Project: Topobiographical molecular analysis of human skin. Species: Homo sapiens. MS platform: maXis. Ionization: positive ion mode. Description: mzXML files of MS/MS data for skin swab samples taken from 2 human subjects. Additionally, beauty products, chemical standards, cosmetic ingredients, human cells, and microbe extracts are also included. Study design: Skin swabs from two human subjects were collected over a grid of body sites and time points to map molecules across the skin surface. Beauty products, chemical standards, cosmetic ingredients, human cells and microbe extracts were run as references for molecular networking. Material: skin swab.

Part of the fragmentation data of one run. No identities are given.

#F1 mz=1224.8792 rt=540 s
Dominant (> 70 %)	309.277
Major (30–70 %)	310.283, 561.408
Minor (10–30 %)	96.087, 565.491, 315.154, 686.418, 1221.786, 310.211, 587.308
Trace (≤ 10 %)	245.072, 261.968, 313.261, 504.756

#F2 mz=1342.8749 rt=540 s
Dominant (> 70 %)	663.453
Major (30–70 %)	607.391, 551.328, 664.452, 552.332
Minor (10–30 %)	608.389, 685.438, 680.476, 497.268, 686.433, 609.389, 681.491, 665.464, 439.210

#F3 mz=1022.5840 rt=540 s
Dominant (> 70 %)	365.134
Major (30–70 %)	495.265, 663.452
Minor (10–30 %)	664.458, 366.136, 439.201, 685.435, 496.269, 551.329
Trace (≤ 10 %)	163.073, 552.332, 686.437, 607.390, 383.137

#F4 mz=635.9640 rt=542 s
Dominant (> 70 %)	337.101, 633.480
Major (30–70 %)	626.966, 325.194, 632.586, 627.477, 633.581, 231.192, 173.156, 365.141, 328.755, 411.368, 338.105
Minor (10–30 %)	345.361

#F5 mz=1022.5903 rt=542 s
Dominant (> 70 %)	365.134
Minor (10–30 %)	663.453, 495.266, 664.459, 366.135, 685.434
Trace (≤ 10 %)	343.152, 551.330, 496.264, 439.204, 665.452, 383.141, 552.330, 680.466

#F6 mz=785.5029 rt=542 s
Dominant (> 70 %)	365.134, 783.574, 783.070
Minor (10–30 %)	366.138, 781.603, 173.154, 441.294, 231.195, 337.107, 369.255, 775.058
Trace (≤ 10 %)	782.601, 233.170, 315.160

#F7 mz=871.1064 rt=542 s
Dominant (> 70 %)	867.653, 868.663, 868.158
Major (30–70 %)	869.164, 115.110
Minor (10–30 %)	173.152, 175.131, 117.090, 365.133, 261.102, 708.659, 347.280, 233.173, 366.142

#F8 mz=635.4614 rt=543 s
Dominant (> 70 %)	626.971
Major (30–70 %)	632.575, 337.101, 627.475, 283.261, 633.482, 627.975, 241.203, 298.733, 291.216
Minor (10–30 %)	159.133, 173.152, 284.261, 133.107

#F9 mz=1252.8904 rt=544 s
Dominant (> 70 %)	411.354, 173.151, 233.074, 640.439
Major (30–70 %)	751.480, 573.445, 307.174, 588.458, 815.396, 1152.770, 391.254, 252.187, 591.436, 592.509

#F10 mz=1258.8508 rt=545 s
Dominant (> 70 %)	1253.955, 1254.943, 1255.950
Major (30–70 %)	663.453, 300.053, 595.513, 661.476
Minor (10–30 %)	1256.954, 115.104, 421.224, 366.129, 767.602, 174.154, 233.050

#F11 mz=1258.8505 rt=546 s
Dominant (> 70 %)	1253.955, 1254.949
Major (30–70 %)	1256.956, 1255.942
Minor (10–30 %)	211.094, 232.198, 744.371, 1257.033, 97.097, 389.228, 443.279, 1256.467, 233.075, 252.179

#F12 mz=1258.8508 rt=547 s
Dominant (> 70 %)	1254.947, 1253.945
Major (30–70 %)	1255.948
Minor (10–30 %)	117.091, 1256.947, 173.154, 365.137, 261.141, 1255.096, 116.113, 272.983, 644.512, 115.107, 661.482

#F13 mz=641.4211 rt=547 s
Dominant (> 70 %)	638.467, 637.967
Major (30–70 %)	638.968
Minor (10–30 %)	639.469
Trace (≤ 10 %)	173.150, 629.952, 629.456, 630.452, 231.193

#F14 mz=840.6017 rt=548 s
Dominant (> 70 %)	227.199
Major (30–70 %)	199.166, 365.136
Minor (10–30 %)	261.105, 255.227, 602.514, 228.200, 501.386, 482.869, 256.234, 836.695, 583.420, 203.183, 550.406

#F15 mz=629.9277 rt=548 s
Dominant (> 70 %)	173.151, 626.976
Major (30–70 %)	627.474, 115.110, 243.175, 283.262, 627.974, 231.194
Minor (10–30 %)	233.172, 301.212, 289.235, 117.088, 330.240, 347.274

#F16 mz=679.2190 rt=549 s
Dominant (> 70 %)	365.134
Major (30–70 %)	337.102, 366.137
Minor (10–30 %)	283.262
Trace (≤ 10 %)	383.140, 367.141, 284.261, 338.108, 677.608, 309.283, 243.099, 676.601, 664.463, 339.100

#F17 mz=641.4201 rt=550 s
Dominant (> 70 %)	637.965, 638.466
Major (30–70 %)	638.969
Minor (10–30 %)	639.469, 629.954, 173.154
Trace (≤ 10 %)	115.109, 630.453, 309.274

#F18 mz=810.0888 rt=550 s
Dominant (> 70 %)	365.132
Major (30–70 %)	283.260
Minor (10–30 %)	366.136, 115.111, 807.706, 337.110
Trace (≤ 10 %)	786.855, 808.454, 808.061, 225.130, 806.634, 139.075, 217.177, 219.218

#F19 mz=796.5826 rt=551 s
Dominant (> 70 %)	227.199
Minor (10–30 %)	255.227, 228.200, 199.165, 229.208
Trace (≤ 10 %)	337.098, 261.198, 640.953, 113.061, 485.294, 289.234, 228.228, 249.147, 315.128

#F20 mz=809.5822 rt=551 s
Dominant (> 70 %)	365.132, 283.261
Minor (10–30 %)	366.138, 227.195, 233.170, 806.563, 284.265, 337.106, 807.651, 807.540, 115.107, 365.285, 469.327, 674.552

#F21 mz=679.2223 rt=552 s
Dominant (> 70 %)	365.133
Major (30–70 %)	337.102
Minor (10–30 %)	366.136, 283.259, 338.105, 676.606
Trace (≤ 10 %)	677.612, 284.263, 664.463, 663.449, 367.146, 297.278

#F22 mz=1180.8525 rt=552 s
Dominant (> 70 %)	309.276
Minor (10–30 %)	310.277, 365.133, 307.258, 337.107
Trace (≤ 10 %)	1178.898, 119.090, 308.266, 338.107, 1136.709, 203.140, 244.089, 672.520, 1156.015

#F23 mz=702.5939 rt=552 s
Dominant (> 70 %)	365.134
Major (30–70 %)	309.278, 163.073
Minor (10–30 %)	700.544, 310.281, 343.152, 283.260, 687.606, 504.396, 366.147, 239.237, 311.291, 700.508, 91.056

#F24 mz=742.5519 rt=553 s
Dominant (> 70 %)	724.572, 562.519
Major (30–70 %)	262.251, 563.522, 309.277
Minor (10–30 %)	544.503, 725.572, 263.255, 547.531, 726.574, 447.376, 546.522, 739.587, 121.108

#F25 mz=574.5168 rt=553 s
Dominant (> 70 %)	283.260
Major (30–70 %)	337.101, 557.512, 255.228
Minor (10–30 %)	365.134, 284.264, 227.198, 261.109, 269.243, 338.108, 339.322, 366.134
Trace (≤ 10 %)	185.099, 538.415

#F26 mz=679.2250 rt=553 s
Dominant (> 70 %)	365.134
Major (30–70 %)	337.103
Minor (10–30 %)	283.260, 366.136, 338.106, 676.599
Trace (≤ 10 %)	677.612, 269.247, 284.264, 367.144, 677.426, 243.215, 255.227, 241.216

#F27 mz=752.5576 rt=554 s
Dominant (> 70 %)	227.199
Minor (10–30 %)	228.202, 750.645, 365.138, 255.226, 337.107, 283.260
Trace (≤ 10 %)	111.076, 149.099, 717.574, 269.911, 495.445, 185.132, 159.103

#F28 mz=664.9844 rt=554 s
Dominant (> 70 %)	365.134
Major (30–70 %)	325.202, 662.591, 661.454, 663.473, 337.105
Minor (10–30 %)	656.498, 656.001, 117.090, 269.247, 135.004, 241.209, 233.170, 283.267

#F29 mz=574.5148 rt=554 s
Dominant (> 70 %)	283.263
Major (30–70 %)	337.101, 255.231, 365.134, 284.264
Minor (10–30 %)	227.198, 557.513, 338.102, 233.078, 269.247, 558.509, 571.425
Trace (≤ 10 %)	555.411, 173.163

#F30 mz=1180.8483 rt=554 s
Dominant (> 70 %)	309.276
Minor (10–30 %)	310.279
Trace (≤ 10 %)	365.133, 309.227, 117.091, 1178.890, 244.201, 354.306, 133.082, 179.108, 454.186, 697.496, 219.976, 371.958

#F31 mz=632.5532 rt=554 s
Dominant (> 70 %)	283.262
Minor (10–30 %)	284.263, 269.713, 281.243, 173.152, 427.355, 629.481, 117.088, 395.366, 562.449, 341.266, 407.297, 214.144, 615.547

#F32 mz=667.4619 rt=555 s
Dominant (> 70 %)	664.509, 665.008
Major (30–70 %)	665.514
Minor (10–30 %)	365.130, 117.090, 173.152, 269.714, 231.191
Trace (≤ 10 %)	656.495, 366.136, 655.998, 325.190, 233.173, 298.740

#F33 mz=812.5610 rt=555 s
Dominant (> 70 %)	365.133, 810.112
Major (30–70 %)	809.621, 810.618, 366.139
Minor (10–30 %)	115.109, 283.260, 227.197, 808.673
Trace (≤ 10 %)	173.152, 284.266, 371.242, 802.099, 115.074

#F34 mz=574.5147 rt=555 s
Dominant (> 70 %)	283.260
Minor (10–30 %)	227.196, 255.230, 337.104, 557.510, 284.265, 269.245, 365.138, 270.247, 256.231, 261.108, 233.074, 241.216, 338.104

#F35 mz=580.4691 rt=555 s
Dominant (> 70 %)	337.102, 578.482, 159.115, 210.168, 543.482, 215.157, 313.271
Major (30–70 %)	267.157, 268.159, 576.554, 578.376, 161.078, 199.119, 537.575

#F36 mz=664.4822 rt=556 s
Dominant (> 70 %)	655.994, 117.090, 656.497, 173.152
Major (30–70 %)	656.997, 365.132, 115.109, 325.193, 662.584, 658.476, 175.129, 269.242, 657.494, 231.194

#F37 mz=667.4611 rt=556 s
Dominant (> 70 %)	664.509, 665.010
Major (30–70 %)	665.510
Minor (10–30 %)	173.153, 655.997, 656.501
Trace (≤ 10 %)	117.088, 115.110, 231.193, 656.997, 175.129

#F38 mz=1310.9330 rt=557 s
Dominant (> 70 %)	173.149, 115.111, 365.132, 661.501
Major (30–70 %)	289.245, 307.182, 1307.904, 262.109, 429.238, 307.265, 366.000, 582.306, 741.551, 393.239

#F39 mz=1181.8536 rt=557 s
Dominant (> 70 %)	309.276
Major (30–70 %)	310.278
Trace (≤ 10 %)	365.135, 338.106, 345.199, 561.440, 311.273, 336.208, 461.199, 109.097, 333.156, 576.420, 611.448, 623.460

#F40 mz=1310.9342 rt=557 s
Dominant (> 70 %)	173.154, 115.109, 1308.962, 101.096
Major (30–70 %)	174.156, 1217.665, 607.197, 252.292, 277.137, 303.156, 311.251, 117.089, 280.260, 395.369

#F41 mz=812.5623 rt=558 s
Dominant (> 70 %)	810.114
Major (30–70 %)	809.614, 365.134, 810.618
Minor (10–30 %)	283.260, 173.151, 366.136, 115.110
Trace (≤ 10 %)	808.688, 117.090, 231.194, 367.133, 118.090, 499.334

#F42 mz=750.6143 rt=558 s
Dominant (> 70 %)	255.228, 283.258
Major (30–70 %)	227.200, 365.133, 747.537, 747.655, 133.100
Minor (10–30 %)	284.265, 310.278, 110.037, 437.283, 142.111, 219.183, 269.248

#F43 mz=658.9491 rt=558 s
Dominant (> 70 %)	655.993
Major (30–70 %)	309.277, 656.499, 173.152, 656.996, 401.227
Minor (10–30 %)	231.195, 269.717, 289.236, 291.217, 115.110, 269.243, 365.130, 655.513

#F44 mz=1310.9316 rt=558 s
Dominant (> 70 %)	173.152
Major (30–70 %)	115.110, 174.151, 323.255, 1307.826, 285.803, 559.463, 199.145, 331.992, 591.486, 598.275
Minor (10–30 %)	150.135, 406.293, 442.905

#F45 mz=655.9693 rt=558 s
Dominant (> 70 %)	173.151, 117.089
Major (30–70 %)	309.278, 298.740, 115.111, 269.717, 385.801, 401.229, 327.758, 231.194, 338.104, 299.734
Minor (10–30 %)	243.175, 233.175

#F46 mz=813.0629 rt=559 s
Dominant (> 70 %)	810.114, 809.612, 365.133
Major (30–70 %)	810.614, 366.136
Minor (10–30 %)	811.118, 173.152, 117.090, 499.337, 115.111, 337.102
Trace (≤ 10 %)	231.193, 811.562, 284.265

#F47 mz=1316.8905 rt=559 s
Dominant (> 70 %)	1311.995, 1314.014
Major (30–70 %)	1312.992
Minor (10–30 %)	1313.862, 973.706, 1314.993, 450.287, 323.184, 509.447, 107.962, 173.153, 444.346, 607.403, 141.120

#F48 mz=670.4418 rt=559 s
Dominant (> 70 %)	667.488, 666.987
Major (30–70 %)	667.989
Minor (10–30 %)	668.491
Trace (≤ 10 %)	658.974, 659.477, 173.152, 115.110

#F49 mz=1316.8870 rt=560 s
Dominant (> 70 %)	1312.984
Major (30–70 %)	1313.995, 1311.985
Minor (10–30 %)	1315.008, 132.988, 168.115, 268.280, 521.385, 892.670, 236.982, 314.860, 611.354, 684.467, 250.143

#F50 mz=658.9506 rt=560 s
Dominant (> 70 %)	655.996
Major (30–70 %)	656.499, 173.152, 309.278, 231.194, 270.218, 233.174
Minor (10–30 %)	656.995, 115.110, 117.089, 269.718, 289.236, 298.736, 310.280

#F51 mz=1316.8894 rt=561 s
Dominant (> 70 %)	1312.991, 1313.979
Major (30–70 %)	1312.000
Minor (10–30 %)	1314.998, 1314.932, 173.150, 589.471, 127.112, 1315.242, 284.829, 667.245, 1310.972, 174.153, 225.112

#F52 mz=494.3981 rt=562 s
Dominant (> 70 %)	193.120
Major (30–70 %)	133.099
Minor (10–30 %)	105.069, 194.123, 175.110, 119.083, 297.274, 131.085, 298.283, 99.042, 133.066, 163.073
Trace (≤ 10 %)	157.100, 155.130

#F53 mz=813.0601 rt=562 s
Dominant (> 70 %)	810.111, 810.614, 809.611
Minor (10–30 %)	811.118, 173.151, 117.089, 365.132, 115.110, 175.131, 337.103
Trace (≤ 10 %)	231.195, 499.366, 500.378, 366.134

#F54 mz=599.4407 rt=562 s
Dominant (> 70 %)	411.359
Major (30–70 %)	412.363
Minor (10–30 %)	295.188, 365.133, 413.362, 267.232
Trace (≤ 10 %)	296.189, 125.094, 163.070, 95.088, 269.255, 119.083, 175.110, 255.229

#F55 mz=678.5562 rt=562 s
Dominant (> 70 %)	365.133
Major (30–70 %)	337.101
Minor (10–30 %)	366.135, 255.229, 283.261, 676.606, 338.105, 173.151
Trace (≤ 10 %)	256.230, 367.151, 676.478, 227.200, 643.418, 339.101

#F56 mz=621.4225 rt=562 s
Dominant (> 70 %)	619.519
Major (30–70 %)	193.125, 227.196, 270.240, 618.562, 365.129, 295.179, 125.089, 243.173, 330.237, 476.402, 450.375, 183.098
Minor (10–30 %)	132.088

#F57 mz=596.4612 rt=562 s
Dominant (> 70 %)	411.358
Major (30–70 %)	295.188, 277.177
Minor (10–30 %)	593.505, 412.364, 296.189
Trace (≤ 10 %)	366.129, 107.047, 195.098, 279.231, 259.163, 594.521, 153.086, 185.125

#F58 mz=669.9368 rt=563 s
Dominant (> 70 %)	666.986, 667.487
Major (30–70 %)	667.986
Trace (≤ 10 %)	173.151, 115.110

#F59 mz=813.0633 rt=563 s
Dominant (> 70 %)	810.114
Major (30–70 %)	809.612, 810.616, 365.132
Minor (10–30 %)	173.152, 811.112, 115.110, 117.088, 366.137
Trace (≤ 10 %)	283.260, 231.194, 175.133, 337.104, 801.599

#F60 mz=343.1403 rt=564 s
Dominant (> 70 %)	163.074
Major (30–70 %)	105.031
Minor (10–30 %)	164.075
Trace (≤ 10 %)	282.208, 309.199, 253.915, 141.115, 198.184, 205.114, 308.232, 311.219, 160.115, 278.065, 341.199

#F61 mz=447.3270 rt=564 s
Dominant (> 70 %)	149.022
Minor (10–30 %)	167.033, 365.129, 309.276
Trace (≤ 10 %)	150.020, 93.032, 151.023, 168.037, 121.029, 149.109, 208.210, 326.172, 277.137, 344.859

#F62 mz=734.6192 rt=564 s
Dominant (> 70 %)	255.230
Minor (10–30 %)	283.262, 365.132, 256.233, 337.098, 261.112, 732.564
Trace (≤ 10 %)	731.545, 270.711, 561.461, 733.053, 232.193, 675.746, 195.103

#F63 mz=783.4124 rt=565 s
Dominant (> 70 %)	337.102
Minor (10–30 %)	338.107, 365.130, 780.657, 255.227, 469.329
Trace (≤ 10 %)	261.106, 470.331, 781.601, 529.345, 366.144, 487.287, 339.102, 360.227

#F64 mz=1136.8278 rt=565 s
Dominant (> 70 %)	309.276
Minor (10–30 %)	310.280
Trace (≤ 10 %)	155.106, 1134.803, 311.285, 337.102, 353.302, 323.252, 330.253, 133.103, 161.128, 95.085, 99.042, 189.162

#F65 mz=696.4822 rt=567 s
Dominant (> 70 %)	693.530, 694.030
Major (30–70 %)	694.534
Minor (10–30 %)	117.090, 173.152, 365.134, 255.231, 115.113
Trace (≤ 10 %)	687.992, 693.604, 685.021, 686.018, 381.106, 283.257

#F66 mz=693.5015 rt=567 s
Dominant (> 70 %)	255.230, 690.578, 173.151, 365.135, 685.019
Major (30–70 %)	233.170, 690.519, 691.512, 117.090, 256.234, 691.566, 690.501, 381.104, 685.521

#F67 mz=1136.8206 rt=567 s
Dominant (> 70 %)	309.276
Minor (10–30 %)	310.278
Trace (≤ 10 %)	311.288, 109.098, 93.068, 162.136, 131.089, 250.894, 223.135, 470.821, 133.107, 241.202, 997.384, 365.138

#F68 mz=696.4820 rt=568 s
Dominant (> 70 %)	693.526, 694.027, 694.529
Minor (10–30 %)	173.151, 117.092, 685.520, 175.132, 685.014, 337.102, 233.170, 687.488
Trace (≤ 10 %)	281.243, 108.090, 255.230

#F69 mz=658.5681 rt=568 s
Dominant (> 70 %)	309.276
Minor (10–30 %)	281.245, 310.275, 267.230, 401.225, 283.259, 255.230, 307.258
Trace (≤ 10 %)	269.244, 655.487, 124.115, 150.959, 203.174, 460.371

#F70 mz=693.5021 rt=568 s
Dominant (> 70 %)	173.151
Major (30–70 %)	115.110, 685.519, 685.012, 255.230, 231.195, 365.131
Minor (10–30 %)	690.608, 117.090, 686.022, 175.133, 298.738, 407.296, 678.649

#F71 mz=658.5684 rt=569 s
Dominant (> 70 %)	309.277
Major (30–70 %)	310.279
Minor (10–30 %)	281.244, 459.372, 641.569, 656.567, 267.229, 311.278, 656.488, 642.577, 255.231, 283.258, 625.480, 268.234

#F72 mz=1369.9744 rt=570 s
Dominant (> 70 %)	365.131, 173.154, 197.130, 944.687, 197.094, 108.088, 157.121, 189.093, 101.094, 807.598, 879.602
Major (30–70 %)	115.107, 970.564, 1220.513

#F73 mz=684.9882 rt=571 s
Dominant (> 70 %)	231.193, 173.154, 115.112, 269.720, 298.736
Major (30–70 %)	682.550, 681.838, 174.155, 339.103, 682.638, 389.221, 367.133, 683.155, 203.174

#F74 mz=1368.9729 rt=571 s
Dominant (> 70 %)	117.090, 281.250, 715.872
Major (30–70 %)	321.164, 821.609, 233.178, 266.248, 547.462, 678.571, 693.574, 904.064, 209.137, 807.565, 1022.622

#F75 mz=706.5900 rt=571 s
Dominant (> 70 %)	365.134
Minor (10–30 %)	366.136, 283.261
Trace (≤ 10 %)	255.229, 227.198, 284.265, 702.612

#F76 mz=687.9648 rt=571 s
Dominant (> 70 %)	685.519
Major (30–70 %)	685.011, 173.151, 686.021, 269.718, 327.761, 298.733, 231.196
Minor (10–30 %)	255.225, 269.247, 115.110, 330.737, 117.092, 233.172

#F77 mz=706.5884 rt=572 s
Dominant (> 70 %)	365.133
Minor (10–30 %)	366.136, 283.260
Trace (≤ 10 %)	255.229, 163.073, 309.275

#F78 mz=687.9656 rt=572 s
Dominant (> 70 %)	685.015, 173.152
Major (30–70 %)	115.110, 685.521, 231.193, 686.012, 298.734
Minor (10–30 %)	233.173, 347.284, 174.154, 301.216, 365.136, 270.220, 289.234

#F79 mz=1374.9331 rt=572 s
Dominant (> 70 %)	1371.028, 1372.033, 1373.025, 1370.037
Major (30–70 %)	309.271, 354.297, 365.138, 1127.545, 190.084, 645.376, 367.085, 811.287, 837.723, 173.153

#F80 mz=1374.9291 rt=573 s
Dominant (> 70 %)	1371.028, 1370.032, 1372.040
Major (30–70 %)	1373.034, 309.269, 366.213
Minor (10–30 %)	292.224, 1373.144, 115.111, 233.175, 1000.063, 146.097, 233.074, 590.568

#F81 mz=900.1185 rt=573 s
Dominant (> 70 %)	897.175, 896.673, 897.681, 337.103
Minor (10–30 %)	898.182, 233.170, 173.152, 555.433, 365.134, 898.607, 115.110, 283.258, 117.091, 269.243

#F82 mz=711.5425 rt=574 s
Dominant (> 70 %)	365.132
Major (30–70 %)	366.137
Minor (10–30 %)	710.040, 707.616, 343.229, 708.589, 587.461, 153.092, 367.141, 709.544
Trace (≤ 10 %)	455.328, 157.130, 159.115, 209.114

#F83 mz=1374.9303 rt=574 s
Dominant (> 70 %)	1371.029, 1370.034
Major (30–70 %)	1370.008, 1372.042, 1373.024, 173.150
Minor (10–30 %)	309.276, 123.116, 223.201, 149.128, 248.018, 781.555, 141.058, 276.175

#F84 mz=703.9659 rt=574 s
Dominant (> 70 %)	365.134
Minor (10–30 %)	309.275, 366.137, 310.281
Trace (≤ 10 %)	227.197, 283.259, 699.987, 255.230, 360.177, 701.556, 163.073

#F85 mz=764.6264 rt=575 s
Dominant (> 70 %)	283.260
Minor (10–30 %)	365.130, 233.170, 762.640, 337.100, 284.264, 307.259, 367.268
Trace (≤ 10 %)	231.197, 323.294, 698.493, 747.618, 112.046, 521.457

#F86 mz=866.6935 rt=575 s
Dominant (> 70 %)	255.227
Major (30–70 %)	283.259
Minor (10–30 %)	261.102, 337.102, 698.477, 311.287, 365.133, 338.106, 233.167, 121.101, 313.201, 526.463, 863.612, 863.661

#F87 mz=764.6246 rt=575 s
Dominant (> 70 %)	283.260
Major (30–70 %)	762.639
Minor (10–30 %)	284.265, 281.242, 231.193, 117.089, 173.152, 262.150, 323.298, 591.489, 761.562
Trace (≤ 10 %)	111.116, 747.624, 396.388

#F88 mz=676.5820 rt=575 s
Dominant (> 70 %)	365.133
Major (30–70 %)	337.103
Minor (10–30 %)	283.260, 255.230, 366.136, 338.104, 309.277, 284.265, 105.031
Trace (≤ 10 %)	269.248, 231.193, 269.719, 256.234, 106.035

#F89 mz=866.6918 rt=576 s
Dominant (> 70 %)	255.231
Minor (10–30 %)	283.260, 256.234, 365.137, 337.102, 864.607, 864.755, 864.680, 385.823
Trace (≤ 10 %)	173.119, 228.201, 573.398, 647.974, 865.113

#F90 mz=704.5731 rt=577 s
Dominant (> 70 %)	365.134
Minor (10–30 %)	309.277, 366.136, 163.075
Trace (≤ 10 %)	702.615, 310.279, 281.247, 253.210, 344.157

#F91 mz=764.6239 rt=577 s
Dominant (> 70 %)	283.261
Minor (10–30 %)	284.264, 762.646, 269.718, 307.262, 290.727
Trace (≤ 10 %)	173.100, 285.269, 365.124, 485.319, 747.599, 231.193, 117.087, 365.738
